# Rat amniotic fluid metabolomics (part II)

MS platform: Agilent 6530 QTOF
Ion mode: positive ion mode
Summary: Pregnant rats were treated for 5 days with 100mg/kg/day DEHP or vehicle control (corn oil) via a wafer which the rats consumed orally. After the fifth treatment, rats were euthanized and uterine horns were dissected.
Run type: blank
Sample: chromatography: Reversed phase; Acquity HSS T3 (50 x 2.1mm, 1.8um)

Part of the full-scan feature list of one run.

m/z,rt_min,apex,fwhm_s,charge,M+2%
623.221,23.21,3.8e3,4,-,-
345.280,23.21,6.0e3,2,-,-
705.008,23.21,5.8e3,3,2,-
632.280,23.21,5.2e3,4,-,-
683.243,23.21,4.3e3,5,1,-
858.540,23.21,4.2e3,3,-,-
192.118,23.21,3.7e3,3,-,-
285.124,23.22,1.4e4,4,-,-
913.415,23.22,1.3e4,3,1,-
342.124,23.22,1.2e4,4,2,-
614.773,23.22,1.1e4,5,1,-
283.109,23.22,9.9e3,4,-,-
641.209,23.22,7.2e3,4,1,-
794.037,23.22,7.2e3,3,-,-
660.274,23.22,6.3e3,6,-,-
329.151,23.22,5.7e3,4,-,-
881.389,23.22,5.3e3,3,-,-
311.108,23.22,5.3e3,3,-,-
697.882,23.22,5.2e3,3,-,-
284.115,23.22,5.0e3,4,-,-
599.260,23.22,4.9e3,3,-,-
677.319,23.22,4.3e3,4,-,-
637.161,23.22,4.0e3,3,-,-
709.348,23.22,4.0e3,4,-,-
660.557,23.22,4.0e3,2,-,-
639.173,23.22,3.9e3,3,-,-
541.381,23.22,3.8e3,6,-,-
653.259,23.22,3.6e3,4,-,-
707.330,23.23,2.8e4,4,1,-
607.254,23.23,2.5e4,5,1,-
721.310,23.23,2.5e4,4,1,14
315.135,23.23,2.4e4,4,1,-
659.272,23.23,1.6e4,4,1,-
413.171,23.23,1.5e4,4,1,-
321.122,23.23,1.1e4,4,1,-
575.927,23.23,1.1e4,3,-,-
635.251,23.23,8.6e3,4,1,-
494.231,23.23,6.9e3,4,1,-
735.293,23.23,5.2e3,4,1,-
492.216,23.23,5.1e3,5,1,-
369.145,23.23,5.0e3,3,-,-
675.305,23.23,4.9e3,4,1,-
940.560,23.23,4.4e3,3,-,-
644.448,23.23,4.0e3,7,-,-
554.253,23.23,3.7e3,4,-,-
422.296,23.24,2.4e4,3,-,-
209.162,23.24,1.4e4,4,2,-
357.316,23.24,7.7e3,2,-,-
697.658,23.24,4.7e3,2,-,-
351.133,23.24,4.6e3,5,-,-
683.643,23.24,4.6e3,2,-,-
440.266,23.24,4.4e3,3,-,-
383.400,23.24,3.6e3,3,-,-
324.327,23.25,1.7e4,3,1,-
346.309,23.25,1.1e4,2,1,-
394.263,23.25,9.8e3,4,-,-
433.267,23.25,5.9e3,5,-,-
396.259,23.25,4.7e3,4,-,-
349.244,23.26,1.0e4,4,1,-
599.922,23.26,4.0e3,4,-,-
343.236,23.26,1.5e4,4,2,-
838.555,23.26,9.4e3,10,1,-
441.331,23.26,7.7e3,3,-,-
860.543,23.26,7.2e3,5,1,-
547.430,23.26,5.3e3,7,-,-
817.550,23.26,3.7e3,5,-,-
780.554,23.27,1.5e4,10,1,-
669.489,23.27,1.2e4,4,1,-
580.443,23.27,5.3e3,4,-,-
439.751,23.27,4.1e3,12,-,-
127.982,23.27,3.9e3,11,-,-
433.361,23.27,3.8e3,7,-,-
892.697,23.27,3.7e3,5,-,-
440.258,23.27,3.7e3,4,-,-
782.567,23.28,1.3e4,14,1,-
836.540,23.28,1.0e4,5,1,-
127.957,23.28,5.5e3,11,-,-
478.334,23.28,5.1e3,13,-,-
367.258,23.28,5.1e3,2,-,-
433.364,23.28,3.7e3,4,-,-
853.719,23.29,4.3e3,5,-,-
882.528,23.29,3.8e3,9,-,-
321.278,23.30,2.4e4,3,1,-
180.117,23.30,1.9e4,3,2,-
459.345,23.30,1.1e4,3,1,-
527.406,23.30,7.6e3,6,1,-
815.560,23.30,3.9e3,11,-,-
185.108,23.30,3.7e3,7,-,-
590.450,23.31,1.2e4,5,-,-
155.110,23.32,1.8e4,3,2,-
290.237,23.32,1.1e4,3,2,-
196.136,23.32,9.6e3,3,2,-
369.352,23.32,7.2e3,4,1,-
816.571,23.32,7.0e3,8,-,-
817.564,23.32,4.6e3,4,-,-
271.263,23.32,4.0e3,3,-,-
772.551,23.32,3.8e3,9,-,-
281.243,23.32,3.6e3,3,-,-
443.767,23.32,3.6e3,7,-,-
431.766,23.33,2.6e4,10,2,-
576.386,23.33,6.6e3,3,2,-
598.899,23.33,4.6e3,4,-,-
310.750,23.33,3.9e3,3,-,-
755.520,23.33,3.7e3,3,2,-
758.566,23.34,6.1e3,4,1,27
365.231,23.34,5.9e3,3,2,-
695.513,23.35,2.1e4,4,1,14
554.373,23.35,7.4e3,3,1,-
527.407,23.35,6.0e3,8,-,-
532.361,23.36,7.7e3,3,2,-
510.350,23.36,7.3e3,3,2,-
834.585,23.36,6.5e3,4,1,-
436.774,23.36,6.0e3,4,2,-
616.433,23.36,4.2e3,3,-,-
856.577,23.36,1.9e4,3,1,27
573.449,23.36,1.2e4,14,1,-
719.567,23.36,8.3e3,3,1,-
794.536,23.36,5.4e3,4,1,-
836.552,23.37,9.1e3,5,-,-
589.434,23.37,8.5e3,11,-,-
870.565,23.37,7.4e3,5,1,-
603.485,23.37,6.8e3,6,-,-
488.335,23.37,5.5e3,3,2,-
810.568,23.37,5.2e3,5,1,-
741.549,23.37,5.2e3,4,1,-
862.559,23.38,3.7e3,20,1,-
804.552,23.39,1.1e4,9,1,-
653.470,23.39,9.5e3,13,1,-
865.635,23.39,4.2e3,4,-,-
828.563,23.39,4.1e3,5,-,-
571.407,23.40,1.3e4,3,1,-
579.465,23.40,7.0e3,9,1,-
428.748,23.40,4.4e3,3,1,-
633.415,23.40,4.1e3,5,-,-
878.514,23.40,3.8e3,5,1,-
865.627,23.40,3.7e3,4,-,-
427.752,23.41,6.4e3,11,2,-
503.388,23.41,4.7e3,5,-,-
410.760,23.41,4.6e3,11,2,-
185.107,23.41,4.3e3,5,-,-
350.241,23.41,1.3e4,4,2,-
441.299,23.41,9.9e3,10,1,-
683.510,23.41,7.4e3,4,1,-
431.347,23.41,3.8e3,5,-,-
168.117,23.42,2.8e4,3,2,-
661.527,23.42,2.4e4,3,1,-
188.631,23.42,2.3e4,4,2,-
297.279,23.42,2.0e4,3,1,-
127.956,23.42,6.8e3,4,-,-
553.424,23.42,5.0e3,10,-,-
365.247,23.42,4.2e3,4,-,-
611.414,23.42,4.2e3,3,-,-
691.534,23.43,5.1e3,3,1,-
861.608,23.43,3.6e3,3,-,-
457.365,23.44,7.5e3,4,1,26
449.783,23.44,6.6e3,4,2,-
619.481,23.44,3.6e3,8,-,-
882.589,23.45,2.2e4,4,1,-
279.231,23.45,4.6e3,10,-,-
129.979,23.46,7.0e3,63,-,-
630.463,23.46,5.7e3,5,-,-
158.012,23.46,5.6e3,49,-,-
185.109,23.46,5.2e3,12,-,-
809.584,23.46,4.9e3,15,-,-
369.254,23.46,3.8e3,3,-,-
615.437,23.46,1.6e4,6,1,-
830.565,23.46,8.3e3,9,1,-
141.963,23.46,7.8e3,50,-,-
883.747,23.46,5.2e3,6,1,-
941.720,23.46,4.4e3,13,1,-
188.918,23.46,4.1e3,16,-,-
504.437,23.46,3.7e3,8,-,-
159.983,23.46,3.6e3,39,-,-
116.986,23.47,1.1e4,40,-,-
142.991,23.47,9.6e3,39,-,-
891.704,23.47,8.3e3,14,1,-
677.479,23.47,7.4e3,6,1,-
176.953,23.47,6.3e3,21,-,-
854.726,23.47,4.8e3,13,1,-
433.286,23.47,4.0e3,4,-,-
167.013,23.48,2.3e4,49,-,-
806.566,23.48,1.3e4,13,1,-
633.378,23.48,7.4e3,2,-,-
147.954,23.48,4.9e3,39,-,-
633.856,23.48,4.8e3,3,-,-
602.478,23.48,3.9e3,14,-,-
721.526,23.48,3.7e3,8,-,-
694.522,23.49,7.7e3,3,-,-
695.562,23.49,6.8e3,7,1,-
907.762,23.49,3.7e3,13,1,-
568.429,23.50,1.9e4,5,1,15
671.571,23.50,1.4e4,14,1,-
840.572,23.50,1.4e4,4,1,24
101.965,23.50,1.1e4,22,-,-
917.719,23.50,9.7e3,9,1,-
174.958,23.50,9.4e3,21,-,-
818.586,23.50,8.5e3,4,-,-
127.965,23.50,7.8e3,6,-,-
853.723,23.50,7.8e3,14,-,-
188.978,23.50,5.3e3,48,-,-
702.510,23.50,4.5e3,4,-,-
144.976,23.50,4.5e3,46,-,-
139.987,23.50,4.0e3,45,-,-
140.996,23.51,2.4e4,23,-,-
881.756,23.51,1.8e4,13,1,-
133.930,23.51,5.3e3,15,-,-
135.926,23.51,3.6e3,15,-,-
479.372,23.51,8.7e3,3,1,-
363.250,23.51,7.3e3,5,2,-
98.962,23.51,6.0e3,47,-,-
870.584,23.51,5.8e3,3,-,-
173.962,23.51,4.4e3,68,-,-
915.703,23.51,4.0e3,12,1,-
651.440,23.51,3.8e3,3,-,-
687.543,23.52,9.8e3,4,1,-
461.361,23.52,8.3e3,4,1,-
679.491,23.52,8.0e3,6,1,18
717.552,23.52,7.6e3,4,1,-
709.524,23.52,7.2e3,5,1,-
378.254,23.52,6.4e3,4,2,-
588.433,23.52,5.0e3,4,-,-
739.535,23.52,4.8e3,5,1,-
856.580,23.52,4.1e3,7,-,-
579.448,23.52,3.8e3,5,-,-
445.369,23.53,2.1e4,3,1,12
784.584,23.53,1.8e4,4,1,23
421.772,23.53,1.4e4,4,-,-
271.680,23.53,7.5e3,3,2,-
424.775,23.53,5.5e3,5,-,-
947.732,23.53,5.2e3,4,1,-
652.453,23.53,4.4e3,4,-,-
422.267,23.53,4.3e3,2,2,-
547.341,23.53,4.3e3,2,-,-
804.581,23.54,1.5e4,3,-,-
810.595,23.54,7.2e3,12,1,36
411.768,23.54,6.7e3,10,2,-
821.566,23.54,6.2e3,3,2,-
882.542,23.54,5.4e3,3,1,-
506.363,23.54,5.1e3,5,-,-
805.571,23.54,5.0e3,5,-,-
892.565,23.54,4.2e3,3,1,-
251.168,23.54,4.2e3,4,-,-
467.351,23.55,4.1e3,2,-,-
886.553,23.55,4.1e3,4,-,-
453.334,23.56,2.4e4,13,1,-
832.581,23.56,1.5e4,6,1,-
808.581,23.56,9.6e3,16,-,-
615.463,23.56,6.8e3,4,1,-
340.358,23.56,6.1e3,3,-,-
362.340,23.56,5.9e3,2,-,-
315.713,23.56,5.3e3,4,-,-
182.971,23.56,4.1e3,33,-,-
444.774,23.57,1.1e4,7,2,-
433.278,23.57,9.9e3,10,-,-
614.451,23.57,8.7e3,3,-,-
592.470,23.57,8.7e3,4,-,-
864.572,23.57,6.3e3,8,1,-
770.039,23.59,8.2e3,4,-,-
513.400,23.59,5.0e3,3,-,-
386.749,23.60,2.8e4,5,2,-
703.502,23.60,9.9e3,4,2,-
759.996,23.60,4.6e3,4,-,-
782.040,23.60,3.9e3,4,2,-
716.173,23.60,3.7e3,3,3,-
759.497,23.61,2.3e4,4,1,14
366.236,23.61,1.8e4,4,2,-
387.748,23.61,1.3e4,4,2,-
770.524,23.61,1.1e4,4,-,-
728.512,23.61,1.1e4,3,2,-
367.235,23.61,1.0e4,5,2,-
359.246,23.61,8.1e3,4,2,-
475.994,23.61,7.5e3,3,3,-
777.478,23.61,5.3e3,4,-,-
463.348,23.61,4.0e3,3,3,-
723.499,23.61,3.6e3,2,2,-
399.225,23.61,1.5e4,5,2,-
765.514,23.61,6.2e3,5,1,-
771.502,23.61,5.6e3,3,-,-
771.043,23.61,5.2e3,5,-,-
755.487,23.61,4.0e3,5,-,-
752.519,23.62,4.9e3,5,1,-
774.512,23.63,6.6e3,3,1,-
388.355,23.64,7.8e3,3,-,-
127.957,23.64,7.0e3,5,-,-
366.373,23.64,5.5e3,3,1,-
453.335,23.65,1.6e4,3,-,-
917.721,23.65,1.0e4,3,1,-
881.756,23.65,1.0e4,3,1,-
599.465,23.65,8.1e3,4,-,-
655.489,23.65,7.4e3,3,1,-
750.508,23.65,6.7e3,6,-,-
671.574,23.65,6.4e3,3,1,-
169.986,23.65,5.5e3,23,-,-
891.701,23.65,5.2e3,3,-,-
853.720,23.65,4.3e3,4,-,-
874.593,23.66,2.0e4,4,1,22
432.774,23.66,1.9e4,10,-,-
700.494,23.66,1.4e4,3,-,-
679.502,23.66,9.2e3,3,1,-
601.483,23.66,8.0e3,3,1,23
630.452,23.66,7.2e3,3,-,-
445.782,23.66,6.2e3,4,2,-
631.477,23.66,4.1e3,5,1,-
844.570,23.66,3.8e3,4,-,-
433.782,23.66,1.4e4,3,2,-
827.596,23.66,1.1e4,13,-,-
822.561,23.66,7.1e3,4,-,-
708.535,23.66,4.2e3,3,-,-
707.527,23.67,5.8e3,2,2,-
781.514,23.67,3.8e3,8,-,-
412.235,23.68,8.9e3,6,2,-
775.511,23.68,3.9e3,2,-,-
783.045,23.69,6.1e3,6,2,-
380.243,23.70,2.1e4,3,2,-
729.516,23.70,1.1e4,3,2,-
862.621,23.70,8.9e3,4,1,-
755.024,23.70,8.6e3,4,-,-
721.858,23.70,6.0e3,2,3,-
493.338,23.70,5.0e3,4,-,-
786.016,23.70,4.6e3,4,-,-
739.516,23.70,4.6e3,4,1,65
742.187,23.70,4.2e3,3,3,-
362.269,23.70,3.9e3,4,2,-
723.019,23.70,3.8e3,4,-,-
375.740,23.70,3.7e3,4,2,-
480.689,23.70,3.6e3,3,3,-
785.513,23.71,2.2e4,5,-,-
801.062,23.71,9.4e3,4,2,-
450.789,23.71,8.7e3,4,2,-
372.255,23.71,6.7e3,4,-,-
378.247,23.71,5.6e3,5,2,-
803.496,23.71,5.2e3,4,-,-
884.607,23.71,1.5e4,6,1,19
784.552,23.71,5.8e3,4,-,-
757.028,23.71,4.5e3,4,1,52
774.563,23.73,1.5e4,3,1,-
791.530,23.73,5.6e3,8,1,-
649.484,23.73,3.6e3,5,2,-
796.544,23.74,2.6e4,3,1,22
406.759,23.74,1.1e4,3,2,-
743.564,23.74,5.8e3,3,1,22
631.491,23.75,8.2e3,3,1,-
854.553,23.75,4.1e3,4,1,-
853.566,23.75,3.7e3,6,-,-
726.510,23.76,1.7e4,3,-,-
806.553,23.76,1.5e4,9,1,-
704.532,23.76,1.1e4,4,-,-
705.527,23.76,6.0e3,5,1,-
738.547,23.76,5.8e3,3,-,-
597.426,23.76,4.7e3,9,1,-
828.548,23.76,2.7e4,3,1,-
699.541,23.76,1.4e4,4,1,-
677.559,23.76,1.4e4,4,1,-
872.578,23.76,1.2e4,4,1,-
371.743,23.76,8.9e3,3,2,-
358.258,23.77,1.0e4,4,2,-
800.523,23.79,2.1e4,5,1,-
406.235,23.79,1.1e4,5,2,-
714.536,23.79,9.4e3,4,2,-
374.243,23.79,4.8e3,5,2,-
777.041,23.79,4.3e3,2,1,-
366.255,23.79,4.1e3,5,2,-
708.531,23.80,2.4e4,3,2,-
778.534,23.80,1.8e4,7,1,-
393.756,23.80,1.5e4,3,2,-
773.516,23.80,1.4e4,5,-,-
408.747,23.80,1.1e4,4,2,-
373.244,23.80,1.0e4,4,2,-
379.258,23.80,9.8e3,4,2,-
394.756,23.80,7.4e3,4,2,-
742.540,23.80,7.4e3,5,1,-
784.503,23.80,5.2e3,3,-,-
791.504,23.80,4.5e3,2,1,67
743.029,23.80,3.9e3,4,1,-
717.523,23.80,3.9e3,3,2,-
719.567,23.81,9.8e3,4,1,-
741.545,23.81,8.8e3,5,-,-
587.442,23.81,7.4e3,3,2,-
788.525,23.81,5.6e3,5,-,-
728.038,23.81,5.6e3,4,-,-
749.556,23.82,2.7e4,5,1,18
915.737,23.82,1.6e4,3,1,-
263.682,23.82,8.6e3,3,2,-
766.532,23.82,7.0e3,4,1,-
243.169,23.82,6.9e3,3,-,-
531.340,23.82,5.5e3,2,1,-
657.506,23.83,2.2e4,4,1,14
383.265,23.83,2.0e4,5,2,-
189.638,23.83,1.4e4,3,2,-
581.454,23.83,1.2e4,4,1,14
169.123,23.83,5.1e3,3,-,-
671.572,23.83,4.9e3,10,1,-
794.528,23.84,5.5e3,4,1,-
425.340,23.84,4.7e3,3,-,-
553.391,23.86,8.8e3,3,-,-
127.956,23.86,6.5e3,5,-,-
127.981,23.86,4.8e3,5,-,-
532.467,23.86,4.1e3,3,-,-
453.335,23.86,6.5e3,7,-,-
764.520,23.86,5.0e3,7,2,-
